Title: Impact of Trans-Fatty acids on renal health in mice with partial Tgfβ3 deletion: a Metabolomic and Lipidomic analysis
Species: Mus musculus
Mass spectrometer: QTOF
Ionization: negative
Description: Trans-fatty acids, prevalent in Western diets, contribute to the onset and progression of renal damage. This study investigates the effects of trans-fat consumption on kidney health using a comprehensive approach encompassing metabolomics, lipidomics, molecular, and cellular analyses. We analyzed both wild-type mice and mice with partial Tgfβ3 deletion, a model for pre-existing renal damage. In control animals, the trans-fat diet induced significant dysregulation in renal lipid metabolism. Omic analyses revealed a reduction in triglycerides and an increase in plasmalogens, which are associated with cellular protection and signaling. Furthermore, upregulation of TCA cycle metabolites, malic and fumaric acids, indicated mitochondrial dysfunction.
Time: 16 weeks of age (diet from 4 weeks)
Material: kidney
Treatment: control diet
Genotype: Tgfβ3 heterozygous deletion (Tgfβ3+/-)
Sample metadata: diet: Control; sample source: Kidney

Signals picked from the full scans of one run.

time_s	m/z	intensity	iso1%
2013	774.952	1.6e3	-
2013	197.890	1.5e3	-
2013	1065.992	1.2e3	-
2013	243.891	1.2e3	-
2013	248.883	1.2e3	-
2013	249.875	1.1e3	-
2013	752.961	1.1e3	-
2013	297.827	9.6e2	-
2014	472.968	3.5e3	-
2014	422.971	3.3e3	-
2014	522.966	3.3e3	-
2014	478.975	3.2e3	-
2014	922.939	2.9e3	-
2014	640.968	2.9e3	-
2014	208.985	2.9e3	-
2014	590.972	2.7e3	-
2014	578.968	2.6e3	-
2014	804.974	2.5e3	-
2014	258.982	2.5e3	-
2014	678.962	2.4e3	-
2014	628.965	2.2e3	-
2014	778.955	2.0e3	-
2014	1022.931	1.9e3	-
2014	728.959	1.8e3	-
2014	1115.989	1.7e3	-
2014	828.953	1.6e3	-
2014	540.975	1.6e3	-
2014	451.873	1.5e3	-
2014	490.977	1.2e3	-
2014	1165.986	1.2e3	-
2014	146.987	1.2e3	-
2014	473.283	1.1e3	-
2014	193.858	1.0e3	-
2015	872.943	3.6e3	-
2015	296.990	3.4e3	-
2015	407.824	3.3e3	-
2015	754.976	3.2e3	-
2015	240.856	3.2e3	-
2015	528.972	3.1e3	-
2015	205.841	3.0e3	-
2015	654.984	3.0e3	-
2015	372.975	3.0e3	-
2015	704.979	2.9e3	-
2015	604.986	2.8e3	-
2015	305.834	2.7e3	-
2015	307.831	2.7e3	-
2015	344.979	2.7e3	-
2015	972.934	2.4e3	-
2015	294.986	1.9e3	-
2015	1090.938	1.8e3	-
2015	322.978	1.7e3	-
2015	524.969	1.6e3	-
2015	191.860	1.5e3	-
2015	312.984	1.4e3	-
2015	441.941	1.4e3	-
2015	501.869	1.4e3	-
2015	878.948	1.4e3	-
2015	401.879	1.3e3	-
2015	167.874	1.3e3	-
2015	499.969	1.3e3	-
2015	234.975	1.3e3	-
2015	236.864	1.2e3	-
2015	351.878	1.2e3	-
2015	155.915	1.1e3	-
2015	178.993	1.0e3	-
2015	320.861	9.3e2	-
2015	436.983	9.1e2	-
2016	146.869	3.6e3	-
2016	455.824	3.3e3	-
2016	166.833	3.3e3	-
2016	207.836	3.3e3	-
2016	95.952	2.7e3	-
2016	293.901	2.7e3	-
2016	557.815	2.7e3	-
2016	122.895	2.7e3	-
2016	555.818	2.6e3	-
2016	500.975	2.3e3	-
2016	187.862	2.3e3	-
2016	367.920	2.2e3	-
2016	178.834	2.1e3	-
2016	247.880	2.0e3	-
2016	605.815	1.8e3	-
2016	292.902	1.7e3	-
2016	251.865	1.5e3	-
2016	189.859	1.5e3	-
2016	474.971	1.5e3	-
2016	655.811	1.5e3	-
2016	145.863	1.4e3	-
2016	139.007	1.4e3	-
2016	203.955	1.3e3	-
2016	226.922	1.3e3	-
2016	358.977	1.2e3	-
2016	602.972	1.1e3	-
2016	142.876	1.1e3	-
2016	219.846	1.1e3	-
2017	218.890	3.3e3	-
2017	183.923	3.0e3	-
2017	1040.941	2.7e3	-
2017	166.866	2.6e3	-
2017	854.969	2.3e3	-
2017	904.966	2.1e3	-
2017	182.917	1.9e3	-
2017	227.913	1.7e3	-
2017	450.978	1.5e3	-
2017	954.961	1.5e3	-
2017	203.889	1.4e3	-
2017	702.964	1.3e3	-
2017	939.936	1.3e3	-
2017	437.945	1.2e3	-
2017	261.893	1.2e3	-
2017	124.890	1.2e3	-
2017	441.253	1.1e3	-
2017	708.956	9.4e2	-
2018	256.935	3.2e3	-
2018	268.983	2.9e3	-
2018	255.942	2.4e3	-
2018	397.227	2.2e3	-
2018	265.000	1.8e3	-
2018	345.958	1.3e3	-
2018	652.969	1.1e3	-
2018	371.956	9.1e2	-
2019	426.968	3.4e3	-
2019	337.206	2.3e3	-
2019	318.980	2.0e3	-
2019	198.892	1.3e3	-
2019	377.950	1.2e3	-
2019	257.937	1.1e3	-
2019	393.172	1.0e3	-
2019	109.904	9.1e2	-
2020	329.959	1.8e3	-
2020	150.962	1.3e3	-
2020	215.867	1.2e3	-
2020	92.902	1.1e3	-
2021	400.972	1.0e3	-
2022	269.131	2.2e3	-
2022	248.963	1.5e3	-
2022	482.815	1.1e3	-
2022	620.963	1.1e3	-
2022	570.966	1.0e3	-
2022	820.949	9.4e2	-
2022	212.982	9.3e2	-
2023	221.025	1.3e3	-
2023	263.866	1.2e3	-
2023	189.932	9.9e2	-
2024	338.875	2.9e3	-
2024	720.956	1.3e3	-
2024	670.959	1.3e3	-
2024	460.003	9.2e2	-
2025	242.947	1.6e3	-
2025	297.902	1.5e3	-
2025	202.929	1.2e3	-
2025	117.933	1.1e3	-
2026	181.977	1.7e3	-
2026	770.954	1.1e3	-
2026	150.915	9.4e2	-
2026	164.997	9.1e2	-
2027	146.955	3.2e3	-
2027	227.999	1.8e3	-
2027	253.919	1.6e3	-
2028	152.994	1.9e3	-
2028	283.008	1.1e3	-
2028	195.026	9.9e2	-
2029	200.998	3.6e3	-
2029	130.889	1.7e3	-
2029	114.949	1.3e3	-
2029	384.954	1.0e3	-
2030	105.014	1.9e3	-
2030	253.999	1.3e3	-
2030	179.910	1.2e3	-
2030	144.943	1.2e3	-
2030	350.862	8.9e2	-
2031	123.004	3.0e3	-
2031	90.998	2.7e3	-
2031	183.008	2.5e3	-
2031	99.945	1.2e3	-
2031	327.968	1.2e3	-
2031	237.952	1.0e3	-
2031	97.005	9.8e2	-
2031	288.975	9.5e2	-
2031	410.953	9.0e2	-
2032	173.871	3.0e3	-
2032	281.969	2.7e3	25
2032	204.981	2.5e3	-
2032	174.878	2.5e3	-
2032	221.967	2.1e3	-
2032	225.001	1.5e3	-
2032	158.940	1.1e3	-
2032	160.896	1.0e3	-
2032	196.970	1.0e3	-
2033	129.880	2.4e3	-
2033	310.965	2.3e3	-
2033	118.943	1.4e3	-
2033	258.935	1.3e3	-
2033	237.977	1.3e3	-
2033	208.915	1.2e3	-
2034	178.957	1.2e3	-
2034	353.860	1.0e3	-
2034	207.975	9.5e2	-
2035	218.869	3.1e3	-
2035	160.990	2.6e3	-
